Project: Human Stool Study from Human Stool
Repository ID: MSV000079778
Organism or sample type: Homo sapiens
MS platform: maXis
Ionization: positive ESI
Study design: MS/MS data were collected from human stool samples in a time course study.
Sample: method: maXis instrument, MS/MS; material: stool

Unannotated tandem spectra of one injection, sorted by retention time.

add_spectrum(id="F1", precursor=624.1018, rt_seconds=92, masses=[190.015,196.055,207.983,208.025,226.035,234.000,250.021,252.016,270.019,285.936,288.034,331.949,333.946,341.072,351.948,359.093,367.056,383.023,385.065,387.072,393.971,403.074,413.969,427.017,429.050,430.050,431.013,445.022,447.063,455.977,475.981,477.987,539.999,541.005,558.004,622.017], heights=[7,9,5,10,5,7,4,6,12,4,4,6,6,9,6,5,8,7,16,5,10,9,5,6,15,7,5,4,15,8,7,12,20,6,7,100])

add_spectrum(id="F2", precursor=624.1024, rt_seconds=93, masses=[127.035,164.068,166.049,178.045,190.015,196.057,226.029,234.007,252.010,270.023,288.032,301.146,311.944,330.952,341.080,351.951,359.084,367.054,383.020,385.065,386.070,393.959,403.072,411.968,413.971,415.974,428.024,429.055,430.991,445.030,447.063,455.988,477.981,539.994,558.003,622.018], heights=[5,5,5,7,6,10,8,7,9,13,5,5,5,5,6,5,8,8,5,24,8,10,8,5,9,7,5,19,7,11,6,14,6,23,8,100])

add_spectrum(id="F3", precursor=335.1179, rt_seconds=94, masses=[108.044,113.961,123.076,129.101,136.035,136.073,144.074,150.050,152.068,153.098,164.064,164.982,178.050,184.071,196.002,196.056,197.003,198.101,203.993,205.986,206.990,208.973,222.996,223.992,225.001,227.110,227.985,240.070,249.976,267.984,268.980,269.992,300.086,317.104,318.091,335.119], heights=[25,30,33,27,31,23,33,23,22,23,28,21,38,25,41,32,24,22,23,87,35,30,22,71,61,22,32,25,30,100,24,44,40,57,26,26])

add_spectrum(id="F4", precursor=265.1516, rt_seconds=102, masses=[96.049,100.075,110.072,120.078,121.081,122.074,134.059,135.029,136.039,144.005,144.047,146.020,146.061,147.079,150.052,153.066,158.061,166.082,172.039,174.095,176.066,177.094,178.051,178.961,190.050,192.064,203.122,206.083,207.075,207.116,214.049,221.125,232.052,233.009,245.082,263.148], heights=[18,13,18,100,23,13,28,24,19,14,14,16,30,17,13,13,19,37,48,14,23,14,24,14,17,14,13,18,13,18,22,14,18,13,15,17])

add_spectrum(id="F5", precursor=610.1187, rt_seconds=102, masses=[129.065,134.059,136.088,178.048,196.058,218.039,226.099,232.050,253.129,257.115,259.058,270.022,281.081,290.157,322.125,345.102,347.075,371.080,385.068,389.090,398.285,401.955,403.059,415.063,415.166,415.757,416.064,416.078,417.063,417.122,427.002,445.021,447.069,448.064,480.725,584.223], heights=[16,21,18,22,29,19,16,17,16,17,21,24,16,21,17,22,18,21,34,28,18,17,16,100,21,26,19,20,20,19,17,23,21,21,17,17])

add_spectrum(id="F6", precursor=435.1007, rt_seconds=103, masses=[120.080,134.062,134.094,136.037,150.054,151.042,152.071,174.054,176.074,178.048,179.035,182.045,186.048,196.058,197.129,204.104,208.060,220.061,226.073,238.070,240.084,241.062,241.160,246.069,274.086,285.092,322.055,345.102,381.077,399.082,400.081,416.109,417.093,418.100,433.147,435.106], heights=[18,34,23,37,23,18,17,16,27,100,36,41,17,72,17,16,31,30,25,34,26,17,17,22,25,18,16,19,28,64,27,16,50,35,18,28])

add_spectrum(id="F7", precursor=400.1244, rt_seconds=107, masses=[126.092,127.074,136.036,137.069,144.082,165.111,176.108,178.048,179.055,180.073,186.115,187.102,188.033,188.108,196.060,206.043,207.055,216.065,217.067,225.108,226.047,232.123,246.071,257.068,267.999,281.134,304.174,312.030,337.167,338.033,340.025,366.086,381.122,383.091,383.122,398.163], heights=[18,17,21,15,18,15,18,20,17,19,22,26,27,42,21,19,18,27,17,22,21,15,17,16,22,18,17,100,18,21,17,25,19,16,19,21])

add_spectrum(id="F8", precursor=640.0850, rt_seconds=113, masses=[134.060,160.037,178.048,179.054,196.058,249.977,251.976,267.991,269.009,269.993,359.030,373.038,374.066,381.036,382.062,383.030,383.100,384.035,385.012,400.025,401.044,402.056,409.012,425.026,425.995,426.026,427.021,428.022,429.027,443.040,444.021,445.030,446.038,447.035,463.038,498.953], heights=[4,5,12,7,4,7,6,5,4,4,4,5,4,8,4,100,5,16,7,7,20,7,5,4,4,5,53,16,7,10,17,69,34,7,11,6])

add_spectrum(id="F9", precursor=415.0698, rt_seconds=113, masses=[129.105,136.040,136.073,138.107,144.080,145.084,146.087,152.069,155.072,156.068,164.030,166.054,166.092,178.048,179.053,196.055,201.123,206.083,217.093,218.041,218.101,219.044,219.135,222.083,223.096,224.093,228.105,231.140,234.077,294.154,318.136,345.106,363.120,373.215,378.101,413.210], heights=[4,6,4,3,11,5,3,4,5,3,4,4,4,4,3,5,4,3,3,100,3,25,3,3,3,4,3,3,15,3,3,3,4,3,3,5])

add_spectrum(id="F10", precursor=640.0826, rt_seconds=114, masses=[134.058,178.049,179.052,196.061,205.985,247.997,249.978,251.984,267.987,268.990,269.991,365.020,381.032,382.025,383.031,384.034,385.022,399.042,401.038,402.043,402.081,403.050,409.014,425.020,427.022,428.022,429.032,430.203,443.027,444.018,445.032,445.098,446.033,446.105,447.035,463.045], heights=[8,13,4,10,4,4,8,5,23,5,6,4,6,7,71,18,7,8,18,6,5,5,8,4,62,13,6,4,7,19,100,8,33,4,9,8])

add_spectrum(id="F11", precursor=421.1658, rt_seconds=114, masses=[116.071,119.060,129.104,136.040,139.033,151.058,160.074,166.102,168.086,170.053,178.049,180.059,181.050,182.080,196.058,197.067,212.101,218.041,224.091,226.069,226.105,227.109,228.116,229.062,229.096,237.117,266.067,307.107,314.108,326.104,331.077,334.150,347.128,376.218,406.160,421.163], heights=[23,19,34,43,21,18,17,21,21,28,31,26,30,40,24,25,21,21,24,46,46,36,20,33,34,20,21,20,26,23,17,18,18,18,26,100])

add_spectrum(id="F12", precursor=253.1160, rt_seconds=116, masses=[92.052,95.049,106.064,107.047,107.856,108.044,109.086,120.045,127.070,132.049,134.018,134.063,136.039,136.073,137.067,147.006,147.053,148.035,148.078,149.044,152.069,162.056,162.093,176.072,178.048,178.081,180.099,189.095,190.023,190.048,191.060,196.060,207.089,218.041,220.004,236.054], heights=[9,8,18,11,9,23,8,12,8,9,12,11,100,9,15,8,12,34,16,14,10,18,10,10,62,11,10,9,21,25,9,20,11,32,9,16])

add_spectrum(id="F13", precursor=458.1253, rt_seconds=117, masses=[118.064,120.080,129.103,136.038,142.085,145.076,148.071,149.036,170.062,178.047,188.069,189.067,196.059,205.094,217.132,218.072,243.122,256.059,261.077,261.114,262.106,265.062,266.105,273.114,275.124,278.085,308.092,327.063,332.149,343.099,352.105,393.009,411.016,416.208,440.121,456.130], heights=[16,42,19,40,23,19,20,15,53,31,100,18,23,18,17,19,22,19,35,19,22,17,17,18,18,21,19,18,18,16,22,21,15,20,21,16])

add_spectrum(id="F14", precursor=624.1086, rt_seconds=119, masses=[178.046,190.013,191.017,196.059,208.025,226.034,234.007,239.027,246.926,252.018,270.021,271.027,341.073,351.963,359.087,367.056,385.066,386.066,393.970,403.081,404.074,413.978,414.124,414.952,429.061,430.048,431.111,447.064,448.066,475.990,477.973,478.970,490.964,540.000,558.016,622.025], heights=[7,5,4,6,7,7,4,5,4,8,8,5,4,4,4,5,27,5,6,8,7,3,3,3,10,8,4,10,4,6,6,6,5,12,6,100])

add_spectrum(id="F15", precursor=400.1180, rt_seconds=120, masses=[108.044,126.088,130.084,136.037,154.083,155.074,162.052,169.086,172.092,178.045,183.108,186.108,187.108,188.030,188.102,189.035,189.117,190.047,196.057,204.120,205.983,206.029,206.076,208.056,256.115,266.154,302.151,309.138,312.026,340.021,347.069,365.070,380.139,383.072,384.157,398.152], heights=[23,54,26,24,33,29,100,27,33,37,23,72,51,63,77,30,31,30,45,34,22,34,23,30,22,26,29,24,53,62,32,69,24,36,28,25])

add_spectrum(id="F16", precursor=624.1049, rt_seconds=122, masses=[178.046,190.015,196.056,208.027,226.033,234.004,252.016,270.021,288.034,289.940,290.919,331.946,332.039,341.075,359.094,367.053,385.063,386.062,393.967,394.039,403.072,404.077,413.967,415.048,415.961,429.052,430.061,447.066,448.055,449.076,475.996,477.984,540.006,558.019,559.001,622.020], heights=[5,8,10,7,5,6,17,14,7,4,4,8,5,6,10,7,21,6,8,4,14,4,6,4,5,20,7,17,5,4,9,14,31,10,4,100])

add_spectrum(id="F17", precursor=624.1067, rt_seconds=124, masses=[178.047,190.017,196.058,208.025,226.034,234.004,248.905,252.014,253.021,270.025,309.942,311.933,326.131,341.077,359.081,367.064,385.062,386.075,393.969,403.078,404.077,413.954,415.962,429.058,429.100,429.128,447.064,448.072,455.984,475.990,477.995,540.001,540.055,558.005,622.022,622.121], heights=[7,7,5,10,8,8,3,6,5,8,3,4,3,3,4,9,21,5,4,20,3,5,5,6,3,4,11,5,9,7,7,15,5,8,100,4])

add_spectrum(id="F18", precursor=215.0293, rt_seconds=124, masses=[108.044,109.045,110.060,122.058,122.095,130.070,130.977,136.036,136.071,137.038,144.079,147.009,148.003,148.987,149.050,150.090,152.069,154.046,155.055,160.039,162.018,166.016,166.999,169.079,172.006,178.046,178.087,179.048,184.027,185.008,190.017,191.013,196.061,198.002,208.024,209.027], heights=[67,10,11,8,8,8,17,100,23,10,77,9,11,15,8,9,20,9,10,11,12,27,17,12,17,96,13,25,13,9,54,11,19,9,41,10])

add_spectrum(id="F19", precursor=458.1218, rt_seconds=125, masses=[57.976,116.066,134.053,135.030,136.037,142.073,145.075,156.007,166.090,169.097,170.057,171.065,177.044,178.045,188.067,189.071,195.107,196.055,203.095,204.053,217.092,218.041,218.069,245.116,248.049,261.086,263.045,263.138,265.064,266.086,321.094,337.085,340.158,343.230,347.075,439.137], heights=[13,14,30,13,14,13,24,14,17,15,26,17,13,61,100,28,13,33,14,18,16,16,21,14,14,19,31,21,22,23,15,13,14,15,24,19])

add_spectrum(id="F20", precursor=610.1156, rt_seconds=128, masses=[122.071,143.065,147.084,154.054,171.116,175.043,196.058,218.040,219.050,269.992,278.125,302.130,327.076,328.097,345.094,346.145,348.079,350.031,363.110,369.083,369.120,371.079,387.084,389.086,390.168,392.169,413.127,414.131,415.066,415.139,416.068,418.137,430.127,431.068,432.095,593.732], heights=[13,10,10,14,9,9,12,61,12,12,9,11,13,11,19,9,14,9,12,10,9,16,12,41,9,9,10,11,100,12,43,12,9,13,22,10])

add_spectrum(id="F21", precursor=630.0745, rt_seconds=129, masses=[136.036,152.061,178.045,179.049,186.099,190.043,196.024,196.054,197.058,208.060,227.064,235.098,240.023,246.075,262.101,264.086,274.056,288.053,315.042,373.040,389.081,390.086,415.061,416.060,417.060,417.123,435.065,435.187,436.145,436.182,453.046,454.043,482.977,490.984,496.991,500.978], heights=[17,14,68,15,12,15,16,52,18,27,14,13,49,14,11,13,13,10,12,15,14,11,100,17,15,16,13,17,17,12,16,11,25,12,15,24])

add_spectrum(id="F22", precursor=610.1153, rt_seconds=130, masses=[164.108,182.038,188.098,196.052,197.055,198.163,202.075,213.077,218.039,219.049,219.086,221.092,223.995,267.986,275.088,315.059,315.084,317.102,323.669,327.088,334.098,345.092,346.097,347.078,363.110,371.073,387.088,389.080,390.092,405.202,414.105,414.137,415.063,416.064,427.162,431.085], heights=[9,9,10,21,13,10,11,9,90,10,15,14,10,9,13,9,11,9,10,11,9,12,9,11,9,31,16,24,10,10,10,9,100,29,9,14])

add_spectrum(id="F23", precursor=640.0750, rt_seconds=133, masses=[134.057,178.047,179.050,196.055,223.995,249.975,251.974,267.987,268.984,269.983,285.998,357.005,373.040,374.047,381.029,382.024,383.025,384.027,385.030,399.031,401.035,402.035,403.002,409.003,410.006,425.016,427.015,428.013,429.014,443.030,444.018,445.024,446.028,447.034,463.036,464.038], heights=[11,9,3,6,7,11,4,11,4,4,3,3,3,3,8,4,96,21,4,4,25,7,3,6,3,7,64,17,4,9,17,100,24,7,11,4])

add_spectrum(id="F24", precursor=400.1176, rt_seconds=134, masses=[99.074,113.076,126.087,136.035,138.095,148.040,154.084,160.035,162.051,166.084,172.093,178.043,183.894,185.079,186.081,186.107,190.043,196.053,204.067,204.117,206.076,208.060,225.169,227.085,239.172,303.068,309.142,321.095,335.124,338.165,347.061,348.084,365.067,365.113,383.081,398.154], heights=[13,16,18,17,14,13,33,15,100,15,14,25,14,18,12,28,17,26,18,26,36,19,22,25,12,15,18,15,16,12,21,18,23,15,22,13])

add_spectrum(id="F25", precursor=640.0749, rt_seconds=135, masses=[134.058,178.045,196.056,223.996,249.973,251.975,267.983,269.986,285.993,341.014,355.031,356.050,357.046,365.018,381.027,382.024,383.026,384.028,385.020,400.026,401.035,402.033,403.018,408.999,425.015,426.012,427.014,428.018,429.024,443.033,444.016,445.026,446.026,447.029,463.034,464.040], heights=[16,5,4,4,6,3,10,3,4,3,5,4,3,7,4,4,96,24,3,5,15,4,4,6,6,4,66,15,4,7,19,100,34,5,8,4])

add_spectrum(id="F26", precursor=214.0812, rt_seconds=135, masses=[108.042,109.047,110.056,113.037,128.046,130.977,131.982,133.050,136.036,137.040,143.079,144.081,148.001,148.986,150.051,151.080,152.067,154.060,154.988,156.078,166.019,166.999,167.068,168.077,169.121,172.006,178.045,179.049,184.025,190.015,191.991,192.993,196.057,198.007,208.025,209.026], heights=[37,8,11,4,4,15,6,4,100,12,5,5,14,10,10,7,11,9,4,4,9,5,6,17,4,8,81,14,5,16,4,5,20,7,23,5])

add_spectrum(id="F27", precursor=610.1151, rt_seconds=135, masses=[120.080,129.098,134.062,166.895,168.058,196.059,201.121,218.040,219.040,229.087,244.118,269.985,303.080,311.074,325.094,327.096,345.097,347.075,363.109,371.070,372.067,385.180,389.091,390.092,391.087,413.144,415.064,416.059,416.150,417.067,418.213,431.076,432.087,445.036,448.131,493.253], heights=[18,16,23,16,18,59,15,97,16,14,24,16,14,16,16,23,15,18,15,38,16,18,72,21,15,17,100,29,21,15,14,32,15,15,16,17])

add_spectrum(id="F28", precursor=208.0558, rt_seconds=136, masses=[56.064,68.983,90.899,93.055,106.064,108.068,111.043,116.047,119.061,124.057,130.066,133.050,134.024,134.058,135.063,138.077,144.041,145.048,147.088,148.037,150.036,150.090,160.034,162.051,163.055,163.091,163.117,164.059,164.097,164.117,165.096,170.014,178.046,181.050,192.039,193.001], heights=[3,2,2,3,4,3,2,17,3,3,3,3,3,15,4,4,35,4,2,8,2,2,2,100,10,2,9,2,3,4,3,2,4,2,2,3])

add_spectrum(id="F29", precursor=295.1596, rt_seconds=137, masses=[96.048,98.060,100.070,108.042,117.062,119.050,132.038,133.072,135.028,136.039,136.075,139.037,147.090,150.052,156.080,163.080,177.101,178.047,178.103,179.081,180.981,192.076,195.107,202.081,205.988,219.109,223.999,228.057,230.079,237.121,248.081,258.074,267.986,276.085,293.145,295.161], heights=[18,27,19,28,18,21,17,37,41,35,27,24,17,26,16,21,47,29,18,18,22,15,98,17,20,32,21,19,29,100,20,75,21,27,16,70])

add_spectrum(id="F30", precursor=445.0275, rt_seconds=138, masses=[120.077,129.101,132.043,134.059,136.039,155.071,161.075,177.993,178.047,195.995,196.057,205.988,218.045,222.143,223.996,249.971,250.108,250.979,252.083,253.114,253.152,267.984,268.984,280.123,313.023,338.998,365.007,366.996,373.048,383.024,384.027,402.028,409.002,427.020,428.010,445.029], heights=[17,15,14,22,16,10,12,10,25,12,17,23,10,11,26,13,17,12,12,16,10,25,11,11,12,10,12,10,17,100,14,11,11,22,12,13])

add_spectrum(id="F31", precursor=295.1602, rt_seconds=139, masses=[116.045,119.045,133.074,135.029,136.037,136.072,139.037,149.081,149.104,150.050,153.041,156.077,159.041,161.060,161.109,168.075,177.098,178.110,185.100,195.110,196.080,196.110,199.025,206.078,212.067,217.129,225.976,226.030,230.075,237.119,240.061,248.089,249.150,258.072,276.083,295.159], heights=[20,15,36,42,26,50,23,15,22,29,21,14,15,15,15,17,42,17,15,41,18,15,15,18,42,15,15,17,22,85,19,17,15,26,25,100])

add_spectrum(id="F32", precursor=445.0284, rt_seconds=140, masses=[120.080,129.101,132.048,134.059,136.034,154.042,160.037,162.096,164.069,177.082,178.046,188.071,196.060,205.987,224.001,232.052,236.052,249.110,249.981,250.102,252.094,253.117,267.990,285.996,316.131,365.030,379.188,383.029,384.029,385.063,401.033,402.034,427.019,427.107,430.186,445.026], heights=[13,17,13,24,16,14,14,13,17,12,34,17,29,27,21,15,14,23,19,13,17,42,33,15,15,18,13,100,14,13,17,12,24,16,13,14])

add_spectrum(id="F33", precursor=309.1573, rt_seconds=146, masses=[123.043,129.026,132.037,145.066,151.037,153.056,154.059,158.098,159.045,160.043,167.084,168.048,173.049,176.047,178.050,180.063,181.049,181.078,182.052,188.046,190.024,196.054,214.063,215.033,225.075,226.076,231.065,232.074,242.061,253.077,260.067,271.098,275.090,276.098,277.094,280.130], heights=[10,37,12,11,25,13,20,10,10,10,12,17,25,12,14,10,100,20,13,13,10,14,16,11,81,23,46,12,27,11,16,10,90,29,11,10])

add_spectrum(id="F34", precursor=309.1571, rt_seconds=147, masses=[129.026,136.038,137.059,141.067,146.032,151.038,153.052,158.094,161.039,161.059,162.069,169.048,173.052,175.078,178.052,181.049,181.079,182.053,183.064,184.065,187.077,188.045,189.054,198.030,198.065,225.076,226.080,231.066,232.072,236.091,260.070,262.107,275.090,276.095,277.093,280.128], heights=[83,23,11,10,17,28,21,10,10,11,10,14,31,12,11,94,13,19,10,12,11,23,13,10,11,100,16,46,11,12,30,10,100,22,11,10])

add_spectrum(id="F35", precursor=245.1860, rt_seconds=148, masses=[105.072,110.070,125.096,127.094,129.101,131.069,132.096,137.042,142.066,144.055,144.078,145.073,146.083,147.016,159.046,168.064,169.048,169.079,170.061,173.080,175.102,178.077,185.116,186.114,197.070,198.073,200.175,214.086,215.081,216.087,217.097,226.092,227.081,228.058,229.061,230.045], heights=[8,12,8,8,11,10,13,11,9,8,10,10,9,11,8,12,12,11,19,12,12,11,9,8,100,23,8,8,51,29,11,14,10,10,11,13])

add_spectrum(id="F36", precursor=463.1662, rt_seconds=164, masses=[101.073,115.026,122.071,123.082,129.105,132.077,133.081,136.078,137.084,139.095,143.116,154.046,156.085,159.112,161.068,166.083,167.081,173.127,187.107,189.041,189.087,205.103,216.099,219.043,222.117,222.147,223.106,224.080,231.117,257.086,272.134,277.122,281.133,308.098,320.121,463.165], heights=[19,26,90,50,19,17,18,22,34,17,19,20,24,33,17,17,39,21,23,20,19,19,23,19,19,17,20,24,17,23,18,31,19,20,18,100])

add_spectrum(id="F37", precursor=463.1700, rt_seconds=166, masses=[110.071,115.022,120.083,122.073,123.079,126.088,129.104,139.099,148.075,150.059,163.093,174.102,178.050,183.084,188.077,191.130,196.108,201.119,217.084,222.120,223.083,231.112,232.117,235.113,239.159,243.136,268.085,277.123,282.083,289.116,303.146,412.176,433.164,443.092,445.153,463.168], heights=[18,36,25,70,29,17,20,33,18,24,20,17,19,20,20,19,21,16,21,16,17,63,18,16,16,22,28,18,17,16,19,19,17,18,20,100])

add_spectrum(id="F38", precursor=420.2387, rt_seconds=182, masses=[102.057,107.048,110.074,120.079,129.103,136.040,136.077,137.044,146.061,155.083,156.077,158.097,169.094,188.070,189.129,192.066,193.068,202.087,209.141,210.077,211.079,214.048,214.087,225.101,235.082,246.124,247.110,253.094,277.157,288.086,336.130,364.130,382.137,402.149,403.145,418.157], heights=[6,4,15,5,11,54,8,6,5,7,6,5,5,5,4,97,17,7,7,100,16,13,5,5,5,11,6,5,6,5,5,22,10,4,4,5])

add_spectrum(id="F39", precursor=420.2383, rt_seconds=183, masses=[108.048,110.071,120.082,129.102,136.040,136.078,137.043,146.059,154.047,158.097,164.072,164.122,166.087,192.067,193.069,202.089,209.143,210.078,211.077,214.048,214.081,214.097,225.104,236.064,246.127,247.108,253.093,264.131,277.160,318.128,336.131,364.124,382.137,383.142,418.156,418.199], heights=[5,16,5,11,40,16,5,4,6,4,4,4,8,100,20,6,6,88,13,19,4,4,4,6,13,11,6,5,4,5,9,7,8,4,6,4])

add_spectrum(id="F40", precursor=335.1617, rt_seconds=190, masses=[110.069,120.082,121.091,122.069,129.102,135.056,136.075,145.058,150.063,150.094,155.127,159.036,160.075,162.099,163.125,178.063,192.119,201.088,202.094,203.061,222.052,235.107,236.109,237.117,240.055,245.104,255.118,257.135,270.118,271.068,316.121,317.110,318.130,319.124,333.188,335.162], heights=[8,27,11,12,10,20,12,8,8,11,9,10,11,10,8,9,8,8,8,10,8,100,24,8,10,8,8,8,9,8,17,9,9,10,15,82])
